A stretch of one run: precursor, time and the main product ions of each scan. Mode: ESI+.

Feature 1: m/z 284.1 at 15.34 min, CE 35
w [0-8%] at m/z 153.0.
s [33-100%] at m/z 151.9.

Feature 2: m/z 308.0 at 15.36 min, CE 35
w [0-8%] at m/z 173.9	179.9	202.8	215.9	222.9	237.8	245.7	260.8	266.8.
m [8-33%] at m/z 174.9	207.9	209.0	245.0	280.9.
s [33-100%] at m/z 201.9	244.0	265.9	279.9.

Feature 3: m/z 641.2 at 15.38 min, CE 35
w [0-8%] at m/z 423.0	494.1	552.0	624.1	624.3.
m [8-33%] at m/z 384.0	513.0	623.1.
s [33-100%] at m/z 383.1	512.0.

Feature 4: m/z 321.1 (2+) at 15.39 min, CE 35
w [0-8%] at m/z 130.9	192.9	248.1	257.6	280.4	290.0	290.3	385.1	404.7	422.9	423.0	494.1.
m [8-33%] at m/z 238.4	247.4	312.0	313.1	313.4	384.0	513.0	513.2	552.1.
s [33-100%] at m/z 129.9	256.4	257.0	289.5	312.4	383.1	512.0.

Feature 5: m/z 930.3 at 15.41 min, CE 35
w [0-8%] at m/z 283.4	284.8	285.1	300.9	615.0	629.2	644.8	645.8	646.2	646.9	722.9	723.2	725.9	739.2	798.1	810.3	830.5	833.2	836.8	848.1	870.5	885.0	895.2	908.9	909.8	911.6	912.9.
s [33-100%] at m/z 284.0.

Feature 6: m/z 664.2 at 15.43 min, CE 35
w [0-8%] at m/z 210.9	254.9	322.7	322.9	324.6	376.0	402.6	407.1	438.3	460.4	460.7	496.0	496.3	646.0.
m [8-33%] at m/z 264.8	306.9	364.9	405.1	438.6	454.7	496.6	535.0	536.1	628.5	628.8	645.1.
s [33-100%] at m/z 364.6	534.1.

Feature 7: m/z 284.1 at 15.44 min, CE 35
w [0-8%] at m/z 153.0.
s [33-100%] at m/z 152.0.

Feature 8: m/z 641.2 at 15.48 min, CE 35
w [0-8%] at m/z 423.1	494.0	495.1	552.1	624.1	624.3.
m [8-33%] at m/z 384.0	513.0	623.1.
s [33-100%] at m/z 383.1	512.0.

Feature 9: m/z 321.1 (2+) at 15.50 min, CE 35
w [0-8%] at m/z 131.0	190.9	280.4	290.0	290.5	303.0	313.4	313.6	423.0	514.0.
m [8-33%] at m/z 192.9	238.4	247.5	257.0	257.5	289.4	312.0	312.9	313.1	384.0	385.0	513.0	552.0.
s [33-100%] at m/z 129.9	256.5	312.5	383.0	512.0.

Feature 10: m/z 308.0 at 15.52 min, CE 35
w [0-8%] at m/z 106.0	180.0	202.8	203.1	216.0	222.7	222.8	237.9	246.0	261.0	266.8	267.7	288.9	290.9.
m [8-33%] at m/z 174.9	201.8	208.0	209.0	245.0	280.9.
s [33-100%] at m/z 243.9	265.9	279.9.

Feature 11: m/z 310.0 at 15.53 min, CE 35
w [0-8%] at m/z 174.9	176.8	179.9	180.9	181.9	202.8	207.9	210.1	211.0	239.9	265.8	268.6	268.9	284.1	292.0	292.8.
m [8-33%] at m/z 201.9	203.9	209.0	243.9	244.9	246.9	266.8	280.9	282.9.
s [33-100%] at m/z 245.9	267.8	281.9.

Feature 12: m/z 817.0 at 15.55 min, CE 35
w [0-8%] at m/z 242.0	243.9	342.0	347.9	442.9	443.8	457.4	458.6	459.2	459.5	531.9	534.9	535.6	535.9	617.2	619.0	619.8	621.1	786.4.
m [8-33%] at m/z 343.9	345.9	346.1	438.9	440.9	533.9.
s [33-100%] at m/z 437.9	439.9	441.9.

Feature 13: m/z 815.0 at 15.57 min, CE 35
w [0-8%] at m/z 241.9	243.8	244.0	259.8	341.6	341.9	344.8	347.9	455.3	455.6	457.1	457.5	458.2	459.4	535.9	621.0	738.2.
m [8-33%] at m/z 343.9	345.9	438.9	440.9	441.9	531.9	533.9	617.0	619.0.
s [33-100%] at m/z 437.9	439.9.

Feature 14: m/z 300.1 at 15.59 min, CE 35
w [0-8%] at m/z 172.9	213.0	224.0	236.0	242.7	243.0	253.0	254.9	256.2	257.0	271.0	272.1	290.9.
m [8-33%] at m/z 110.9	151.9	185.9	240.9	241.5	243.1	257.7	258.0	270.8	273.0	281.0	282.9.
s [33-100%] at m/z 170.0	184.9	242.0.

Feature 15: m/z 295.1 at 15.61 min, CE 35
w [0-8%] at m/z 144.9	162.9	239.0	249.1	279.0.
m [8-33%] at m/z 180.0.
s [33-100%] at m/z 278.0.

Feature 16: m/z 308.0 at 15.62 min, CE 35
w [0-8%] at m/z 164.0	179.0	180.1	202.9	216.0	220.8	222.8	223.0	237.8	238.0	238.9	246.0	248.9	266.8	289.0	290.1.
m [8-33%] at m/z 174.9	208.0	209.0	245.0	281.0.
s [33-100%] at m/z 201.9	243.9	265.8	280.0.

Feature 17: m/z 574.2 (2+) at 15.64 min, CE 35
w [0-8%] at m/z 297.5	436.5.
m [8-33%] at m/z 297.0	435.9.
s [33-100%] at m/z 435.5.

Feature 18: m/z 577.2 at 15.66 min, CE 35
w [0-8%] at m/z 436.0	549.2.
m [8-33%] at m/z 436.5	437.0	437.4	438.0.
s [33-100%] at m/z 300.0.

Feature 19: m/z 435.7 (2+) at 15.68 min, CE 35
w [0-8%] at m/z 239.5	239.9	298.0	298.3.
m [8-33%] at m/z 296.5	297.5.
s [33-100%] at m/z 297.0.

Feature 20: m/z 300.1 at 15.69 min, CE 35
w [0-8%] at m/z 110.8	151.6	169.9	170.1	183.0	183.9	185.8	186.0	212.0	240.7	243.0	257.9	270.8	271.0	273.9	281.1.
m [8-33%] at m/z 136.8	241.6	241.9	272.9	273.1.
s [33-100%] at m/z 185.0.

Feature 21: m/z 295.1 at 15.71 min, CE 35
w [0-8%] at m/z 144.9	162.9	279.1.
m [8-33%] at m/z 180.0.
s [33-100%] at m/z 278.0.

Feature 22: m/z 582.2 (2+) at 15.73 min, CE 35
w [0-8%] at m/z 278.0	305.0	378.0	386.4	442.0	492.6	492.9	607.5	607.6	608.6	609.0.
m [8-33%] at m/z 385.9	442.5	444.4.
s [33-100%] at m/z 443.4	444.0.

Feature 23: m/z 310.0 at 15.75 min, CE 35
w [0-8%] at m/z 144.9	179.9	202.8	203.0	210.8	217.9	237.9	239.9	268.6	268.8	269.0	280.0.
m [8-33%] at m/z 174.9	176.9	201.8	202.0	203.9	208.0	209.0	245.0	246.9	266.8	280.9	282.9.
s [33-100%] at m/z 243.9	246.0	267.8	282.0.

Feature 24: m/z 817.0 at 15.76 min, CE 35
w [0-8%] at m/z 241.9	243.0	244.0	441.2	442.9	444.0	457.2	457.5	531.9	534.9	535.0	535.6	535.9	619.1	619.9	620.9	677.6	736.8.
m [8-33%] at m/z 343.9	345.8	346.0	347.9	438.8	440.8	533.8.
s [33-100%] at m/z 437.9	439.8	441.9.

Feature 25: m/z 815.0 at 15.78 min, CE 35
w [0-8%] at m/z 244.0	259.8	341.9	347.7	352.9	455.2	455.5	455.8	457.3	457.6	459.5	533.0	533.7	535.9	553.1	554.0	617.0	619.0.
m [8-33%] at m/z 241.9	343.9	345.8	438.9	440.8	441.8	531.9	534.0.
s [33-100%] at m/z 437.9	439.9.

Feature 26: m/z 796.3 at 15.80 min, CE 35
m [8-33%] at m/z 255.0	264.7	264.9	306.6	306.9	396.6	402.8	454.7	455.0	460.2	460.6	496.2	570.3	570.7	574.6	586.6	592.2	592.4	592.6	610.9	626.9	758.9.
s [33-100%] at m/z 364.7	438.6	496.6	627.9	628.4	760.4.

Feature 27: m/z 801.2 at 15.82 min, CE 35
w [0-8%] at m/z 386.8	387.1	419.1	480.2	481.1	520.0	593.2	609.1	611.1	632.9	633.1	652.1	653.1	671.2	711.2	743.2	765.2	782.7	784.2	785.2.
m [8-33%] at m/z 479.1	519.0	670.1	742.2	783.2.
s [33-100%] at m/z 651.1	669.1	741.1.

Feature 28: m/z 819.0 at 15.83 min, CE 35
w [0-8%] at m/z 244.1	343.6	344.0	346.7	349.7	438.8	439.1	457.1	457.5	459.3	460.7	534.9	619.0.
m [8-33%] at m/z 241.9	345.9	347.9	437.8	440.7	440.9	442.9	443.9	459.5	533.9	535.7	535.9	620.9.
s [33-100%] at m/z 439.9	441.8.

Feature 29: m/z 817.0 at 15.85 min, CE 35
w [0-8%] at m/z 241.9	244.0	341.9	346.9	347.8	442.8	443.7	443.9	455.7	457.3	457.6	459.2	531.9	534.8	535.0	535.8	617.0	619.0	621.1.
m [8-33%] at m/z 343.9	345.9	438.9	440.9	533.8	534.0.
s [33-100%] at m/z 437.9	439.8	441.9.

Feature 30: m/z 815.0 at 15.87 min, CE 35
w [0-8%] at m/z 243.9	341.9	344.8	347.8	455.2	455.5	456.7	457.5	534.9	535.9	549.9	617.0	617.2	619.0	621.1	720.7.
m [8-33%] at m/z 241.9	343.9	345.9	438.9	440.9	441.9	531.9	533.9.
s [33-100%] at m/z 438.0	439.9.

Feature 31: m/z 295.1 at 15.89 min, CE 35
w [0-8%] at m/z 144.9	162.9	232.9	279.0.
m [8-33%] at m/z 180.0.
s [33-100%] at m/z 278.0.

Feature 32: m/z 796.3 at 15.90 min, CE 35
m [8-33%] at m/z 255.0	264.8	306.9	364.1	396.8	454.5	454.8	460.6	495.8	496.0	496.2	496.9	570.0	586.4	592.1	592.3	592.5	610.5	627.7	646.5	760.2.
s [33-100%] at m/z 364.7	438.6	496.5	570.7	628.5	760.5	760.7.

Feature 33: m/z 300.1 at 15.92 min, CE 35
w [0-8%] at m/z 110.9	174.1	175.2	182.2	186.0	188.8	211.6	211.8	227.1	228.0	229.2	229.9	255.0	256.0	259.1	269.5	277.8	282.2	283.0	286.1	290.5	291.1.
m [8-33%] at m/z 241.5	257.1	257.9	274.0.
s [33-100%] at m/z 185.0	273.0.

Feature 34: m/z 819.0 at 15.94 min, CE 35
w [0-8%] at m/z 241.7	244.0	350.0	438.9	444.9	458.9	459.6	535.7	536.7	536.9	618.9	619.1	621.0	621.9.
m [8-33%] at m/z 242.0	343.8	345.8	346.0	347.9	437.9	440.9	442.9	443.9	457.5	533.9	535.9.
s [33-100%] at m/z 439.8	441.9.

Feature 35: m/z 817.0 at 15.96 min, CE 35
w [0-8%] at m/z 241.7	241.9	244.0	349.7	442.9	443.8	444.0	455.6	457.7	459.3	459.5	532.0	534.8	535.5	535.8	618.9	621.1.
m [8-33%] at m/z 343.9	345.9	347.8	438.9	440.8	457.5	533.7	534.0.
s [33-100%] at m/z 437.9	439.8	441.8.

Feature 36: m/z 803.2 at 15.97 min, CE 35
w [0-8%] at m/z 483.1	520.1	523.1	609.1	613.0	656.0	656.2	727.2	736.3	759.1.
m [8-33%] at m/z 307.0	387.1	479.1	482.1	519.1	613.2	652.1	653.1	655.1	669.1	670.1	672.1	741.1	742.2	743.1.
s [33-100%] at m/z 481.1	651.1	671.1.

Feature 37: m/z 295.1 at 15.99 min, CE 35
w [0-8%] at m/z 144.9	162.8	180.0	232.8.
m [8-33%] at m/z 279.0.
s [33-100%] at m/z 278.0.

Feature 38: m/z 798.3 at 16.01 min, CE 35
m [8-33%] at m/z 306.9	364.5	365.7	416.7	458.7	458.9	466.9	496.3	520.0	524.1	590.8	602.4	628.3	628.5	628.7	629.2	629.5	630.5	631.0	665.1	724.4	761.4	762.7	780.6	780.7	780.9.
s [33-100%] at m/z 648.5	648.8.

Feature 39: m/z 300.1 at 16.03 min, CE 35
w [0-8%] at m/z 137.9	144.8	173.0	184.1	197.8	203.1	205.0	211.1	226.9	231.2	241.0	254.6	256.7	258.9	274.0	281.0	281.9	290.9	292.1.
m [8-33%] at m/z 110.9	185.9	239.4	241.4	256.9	260.0	277.9.
s [33-100%] at m/z 185.0	273.0.

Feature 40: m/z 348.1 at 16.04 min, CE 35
w [0-8%] at m/z 169.9	185.9	234.9	330.3	330.7	337.5.
m [8-33%] at m/z 123.0	150.9	179.9.
s [33-100%] at m/z 168.9.

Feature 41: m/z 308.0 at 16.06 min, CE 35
w [0-8%] at m/z 180.0	202.9	208.0	215.9	222.9	237.9	261.0	267.8	289.1.
m [8-33%] at m/z 174.9	209.0	244.9	266.9	280.9.
s [33-100%] at m/z 201.9	243.9	265.9	279.9.

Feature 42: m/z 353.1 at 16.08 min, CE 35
m [8-33%] at m/z 155.0	185.9	192.0	222.0	257.1	259.0	261.5	263.5	307.2	310.8	312.3	317.0	317.2	325.1	331.6	332.3	333.9	334.7	342.6	343.0.
s [33-100%] at m/z 184.8	185.0	191.0	220.0	311.1	311.4	335.1	336.0.

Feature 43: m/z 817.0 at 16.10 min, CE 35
w [0-8%] at m/z 243.9	343.9	344.8	347.0	442.9	443.9	455.5	456.9	457.1	457.5	459.6	531.8	532.9	535.9	619.0	620.0	621.0	736.3.
m [8-33%] at m/z 242.0	345.9	347.9	439.0	440.9	533.9.
s [33-100%] at m/z 437.9	439.9	441.9.

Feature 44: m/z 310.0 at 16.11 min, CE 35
w [0-8%] at m/z 174.9	180.0	181.9	202.9	205.0	207.8	208.0	210.0	224.7	224.8	239.9	266.9	268.8	269.9	291.9	292.1.
m [8-33%] at m/z 176.9	201.9	203.9	209.0	244.9	247.0	280.9	283.0.
s [33-100%] at m/z 243.9	246.0	267.9	281.9.

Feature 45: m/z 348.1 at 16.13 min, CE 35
w [0-8%] at m/z 151.9	185.9	234.9	330.3	330.6.
m [8-33%] at m/z 122.9	150.9	169.9	180.0.
s [33-100%] at m/z 168.9.

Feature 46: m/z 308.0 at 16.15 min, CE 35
w [0-8%] at m/z 121.8	176.8	180.0	202.9	208.0	216.0	222.8	237.9	246.1	266.7	266.9.
m [8-33%] at m/z 174.9	209.0	245.0	280.9.
s [33-100%] at m/z 201.9	243.9	265.9	279.9.

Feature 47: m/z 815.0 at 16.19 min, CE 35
w [0-8%] at m/z 244.0	341.9	342.1	344.9	346.9	347.9	455.4	455.8	456.5	457.2	457.6	457.8	533.1	617.1	619.0	715.9	739.2	804.2.
m [8-33%] at m/z 242.0	343.9	345.9	438.9	440.8	441.8	531.9	533.9.
s [33-100%] at m/z 438.0	439.9.

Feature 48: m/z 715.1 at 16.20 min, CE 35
w [0-8%] at m/z 216.9	368.0	378.0	383.0	545.8	551.9	553.8	564.9.
m [8-33%] at m/z 366.9	384.0	385.9	546.8	552.8.
s [33-100%] at m/z 384.9.

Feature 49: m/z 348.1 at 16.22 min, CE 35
w [0-8%] at m/z 169.9	185.9	234.9	330.4	330.7.
m [8-33%] at m/z 122.9	150.9	180.0.
s [33-100%] at m/z 168.9.

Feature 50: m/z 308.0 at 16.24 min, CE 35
w [0-8%] at m/z 165.7	179.9	202.8	208.0	225.0	237.9	239.9	245.9	260.9	266.8	267.9	281.9	286.9	290.0	291.0.
m [8-33%] at m/z 174.9	201.9	208.9	244.9	280.9.
s [33-100%] at m/z 243.9	265.8	279.9.

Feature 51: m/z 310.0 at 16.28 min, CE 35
w [0-8%] at m/z 174.9	176.9	180.0	202.9	207.9	208.1	210.1	211.1	224.9	239.9	247.9	265.7	265.9	266.9	282.7	292.0.
m [8-33%] at m/z 201.9	203.9	209.1	245.0	246.9	268.8	280.9	283.0.
s [33-100%] at m/z 244.0	245.9	267.8	281.9.

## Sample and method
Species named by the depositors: Lotus japonicus
MS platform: LTQ-FT (Thermo Fisher Scientific)
Sample: ecotype: B-129; organism: Lotus japonicus; tissue: stem
Data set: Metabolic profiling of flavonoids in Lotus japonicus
